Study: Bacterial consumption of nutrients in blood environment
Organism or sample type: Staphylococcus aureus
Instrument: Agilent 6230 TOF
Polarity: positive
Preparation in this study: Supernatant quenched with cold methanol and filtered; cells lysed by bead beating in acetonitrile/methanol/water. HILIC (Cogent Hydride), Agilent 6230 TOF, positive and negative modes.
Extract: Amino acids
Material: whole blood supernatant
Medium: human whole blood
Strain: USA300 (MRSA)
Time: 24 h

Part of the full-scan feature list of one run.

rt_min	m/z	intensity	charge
5.13	86.096	9.3e4	-
5.13	230.117	8.5e4	-
5.13	689.213	7.5e4	1
5.13	191.086	4.2e4	-
5.15	132.102	1.2e6	-
5.15	360.207	4.6e5	1
5.15	159.114	1.8e5	-
5.15	148.063	1.1e5	-
5.15	138.091	8.9e4	-
5.15	176.131	8.3e4	-
5.15	72.081	7.3e4	-
5.16	227.128	6.0e5	1
5.16	306.196	3.7e5	1
5.16	104.070	1.5e5	-
5.16	162.079	9.8e4	-
5.16	415.046	4.9e4	-
5.16	186.223	4.8e4	-
5.16	145.098	4.7e4	-
5.16	471.109	4.6e4	1
5.16	155.093	4.4e4	-
5.16	277.110	3.9e4	-
5.16	90.055	3.8e4	-
5.18	130.159	2.2e6	1
5.18	269.129	2.0e5	-
5.18	171.150	1.9e5	-
5.18	171.182	1.6e5	-
5.18	382.189	1.5e5	-
5.18	245.139	1.1e5	-
5.18	285.104	7.5e4	-
5.18	156.139	6.0e4	-
5.18	723.541	5.1e4	1
5.18	161.096	4.0e4	-
5.20	60.056	4.8e5	-
5.20	152.023	1.7e5	1
5.20	228.270	5.4e4	1
5.20	144.983	5.0e4	-
5.21	249.111	1.1e6	1
5.21	173.117	1.0e6	1
5.21	136.050	9.3e5	1
5.21	114.066	8.3e5	1
